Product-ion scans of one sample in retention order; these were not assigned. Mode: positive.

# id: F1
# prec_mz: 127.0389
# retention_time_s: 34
Ion m/z	Rel. Int.
84.0426	6
84.9603	45
85.0369	5
85.9458	5
86.9553	4
102.9715	14
105.0213	7
108.0474	5
111.9990	6
120.9608	5
127.0394	100

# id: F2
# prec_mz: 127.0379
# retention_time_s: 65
Ion m/z	Rel. Int.
84.9591	31
102.9625	6
117.0262	7
120.9772	16
127.0391	100

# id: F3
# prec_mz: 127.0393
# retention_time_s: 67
Ion m/z	Rel. Int.
84.0430	7
84.9590	45
102.9703	12
127.0385	100

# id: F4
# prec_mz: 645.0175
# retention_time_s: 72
Ion m/z	Rel. Int.
109.0287	55
126.0283	45
203.9873	45
250.9808	50
344.8799	50
369.8669	50
388.4565	50
401.0233	55
405.2821	43
430.7790	79
438.7518	69
443.0187	50
443.9297	100
453.8831	48
460.9173	86
464.8676	57
464.9396	38
468.9257	55
496.9579	38
505.8344	62
549.2599	74
563.9420	79
645.0089	79

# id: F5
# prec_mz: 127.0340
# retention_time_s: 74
Ion m/z	Rel. Int.
84.9585	100
99.0411	8
103.9610	6
108.0397	9
109.0286	4
109.0656	4
120.9808	21
123.9893	6

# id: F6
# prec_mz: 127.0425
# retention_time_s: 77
Ion m/z	Rel. Int.
83.9765	10
84.0419	10
84.9594	100
93.0332	9
98.0606	9
102.9706	40
108.0499	12
109.0259	8
120.9787	38
121.0073	8

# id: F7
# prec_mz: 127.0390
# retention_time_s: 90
Ion m/z	Rel. Int.
84.9574	20
96.0180	8
99.0458	6
102.9712	11
109.0272	13
120.9791	22
127.0379	100

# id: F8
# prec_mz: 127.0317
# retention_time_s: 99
Ion m/z	Rel. Int.
83.0903	6
84.9597	100
85.0631	8
85.9628	9
86.0106	7
102.9600	22
109.0279	9
114.9706	7
120.9789	10

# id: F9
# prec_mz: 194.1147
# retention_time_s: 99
Ion m/z	Rel. Int.
128.0231	13
133.0877	14
135.0428	28
140.9529	5
151.9575	7
159.0239	10
160.9890	11
170.9540	10
194.1180	100

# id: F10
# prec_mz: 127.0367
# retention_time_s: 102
Ion m/z	Rel. Int.
84.9591	50
102.9768	8
103.9712	6
104.0231	14
108.0431	12
120.9832	7
127.0403	100

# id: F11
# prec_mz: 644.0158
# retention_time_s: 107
Ion m/z	Rel. Int.
81.0622	7
199.0641	5
202.7859	11
322.0142	8
376.8712	7
378.9482	9
386.9581	7
395.8733	8
432.8968	8
457.9866	6
485.1746	9
486.2567	6
491.4300	7
504.3872	8
513.4498	6
514.9971	7
522.8353	10
528.0815	6
547.9110	8
550.0904	17
550.4469	7
554.9714	7
575.8672	9
587.1093	7
589.2671	7
600.5140	7
602.0262	6
644.0140	100

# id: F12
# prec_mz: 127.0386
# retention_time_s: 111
Ion m/z	Rel. Int.
84.9593	57
90.0151	10
102.9678	15
120.9796	16
127.0368	100

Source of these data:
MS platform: impact
Study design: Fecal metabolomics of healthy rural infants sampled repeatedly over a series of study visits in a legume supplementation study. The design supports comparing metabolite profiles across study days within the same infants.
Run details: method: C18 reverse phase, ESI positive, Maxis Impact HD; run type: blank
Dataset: Malawi Legume Study
Accession: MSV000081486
